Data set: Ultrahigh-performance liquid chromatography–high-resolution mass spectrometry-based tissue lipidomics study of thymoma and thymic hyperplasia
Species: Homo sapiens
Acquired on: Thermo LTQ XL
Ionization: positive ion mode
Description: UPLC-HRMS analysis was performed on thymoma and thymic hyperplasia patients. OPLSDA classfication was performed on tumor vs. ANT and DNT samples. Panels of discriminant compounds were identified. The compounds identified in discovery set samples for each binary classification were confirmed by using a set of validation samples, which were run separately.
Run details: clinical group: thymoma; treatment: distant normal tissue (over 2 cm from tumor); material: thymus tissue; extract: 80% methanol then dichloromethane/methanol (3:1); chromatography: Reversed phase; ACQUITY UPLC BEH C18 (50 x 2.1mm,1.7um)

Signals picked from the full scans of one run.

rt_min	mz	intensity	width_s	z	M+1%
13.55	429.419	1.3e4	42	-	-
13.55	385.343	5.8e3	6	-	-
13.58	452.384	9.5e3	162	-	-
13.58	800.652	5.0e3	24	-	-
13.60	338.328	5.1e3	19	-	-
13.60	157.134	4.2e3	17	-	-
13.62	643.526	4.4e3	32	-	-
13.65	638.571	4.3e4	24	-	-
13.65	384.336	1.5e4	12	-	-
13.65	110.060	6.1e3	35	-	-
13.74	813.717	1.5e4	20	1	61
13.74	813.663	1.4e4	6	-	-
13.74	429.392	1.2e4	14	-	-
13.74	814.650	8.1e3	15	-	-
13.74	200.080	6.8e3	9	-	-
13.74	385.339	5.8e3	19	-	-
13.77	835.664	1.1e4	35	1	60
13.77	426.319	9.3e3	13	2	42
13.77	141.113	4.7e3	24	-	-
13.79	972.734	9.9e3	12	1	72
13.79	835.677	7.2e3	8	-	-
13.79	897.635	4.2e3	16	-	-
13.79	384.319	3.9e3	24	-	-
13.81	883.645	8.4e3	18	1	67
13.82	429.432	5.4e3	9	-	-
13.82	203.424	4.4e3	17	-	-
13.86	384.357	1.9e4	22	-	-
13.86	200.082	6.5e3	7	-	-
13.86	813.614	4.6e3	38	1	79
13.87	756.589	1.9e4	17	1	45
13.87	413.311	5.3e3	12	-	-
13.87	813.748	4.6e3	21	-	-
13.87	814.637	4.0e3	16	-	-
13.89	817.649	2.4e4	33	-	-
13.89	576.569	4.1e3	13	1	53
13.91	787.623	7.4e3	17	-	-
13.91	639.639	6.8e3	10	-	-
13.91	200.078	6.8e3	5	-	-
13.91	338.322	5.9e3	24	-	-
13.91	893.680	4.4e3	17	-	-
13.91	966.441	3.9e3	9	-	-
13.92	198.207	1.1e4	18	-	-
13.92	810.653	5.5e3	21	-	-
13.92	339.335	4.0e3	28	-	-
13.94	788.702	1.0e4	10	-	-
13.96	790.631	5.0e4	16	1	42
13.96	429.397	2.1e4	15	1	19
13.96	826.676	1.4e4	10	1	47
13.96	423.306	1.3e4	39	-	-
13.96	384.330	1.2e4	9	-	-
13.96	892.677	9.5e3	17	-	-
13.96	946.717	8.7e3	11	-	-
13.96	384.321	7.8e3	30	-	-
13.96	818.652	6.2e3	17	-	-
13.96	788.735	5.2e3	5	-	-
13.96	428.391	4.7e3	34	-	-
13.96	387.357	3.9e3	19	-	-
13.97	816.646	5.6e4	30	-	-
13.97	691.670	2.3e4	10	1	41
13.97	384.333	1.9e4	17	-	-
13.97	842.661	1.5e4	29	-	-
13.97	384.325	1.2e4	11	-	-
13.97	572.441	1.2e4	32	-	-
13.97	857.630	1.1e4	15	1	49
13.97	384.370	1.0e4	20	-	-
13.97	200.081	9.7e3	5	-	-
13.97	429.378	6.2e3	14	-	-
13.97	668.594	5.9e3	22	1	62
13.97	879.202	5.7e3	18	2	101
13.97	429.431	5.4e3	20	-	-
13.97	871.620	5.0e3	17	-	-
13.97	596.587	4.7e3	10	-	-
13.97	774.640	4.6e3	25	-	-
13.97	445.399	4.5e3	23	-	-
13.97	384.313	4.5e3	17	-	-
13.97	1029.951	4.4e3	15	1	97
13.97	196.920	4.2e3	14	-	-
13.97	813.619	4.2e3	15	-	-
13.97	746.604	3.9e3	8	-	-
13.97	925.618	3.9e3	7	-	-
13.99	767.687	4.8e4	27	1	42
13.99	809.648	1.3e4	11	-	-
13.99	413.382	6.7e3	28	-	-
13.99	628.601	6.1e3	9	-	-
13.99	781.605	4.1e3	18	-	-
14.01	839.698	3.1e4	14	1	49
14.01	384.357	2.5e4	27	-	-
14.01	787.698	2.0e4	13	-	-
14.01	787.640	1.6e4	16	1	46
14.01	429.392	1.4e4	32	1	28
14.01	256.176	4.5e3	36	-	-
14.01	843.676	4.3e3	7	-	-
14.01	947.719	4.0e3	12	-	-
14.02	966.424	4.3e3	14	-	-
14.04	356.352	1.2e4	27	-	-
14.04	843.664	7.1e3	33	1	40
14.04	209.154	4.7e3	25	-	-
14.05	800.659	1.3e4	8	1	36
14.05	665.653	1.1e4	9	1	33
14.05	429.372	8.1e3	36	-	-
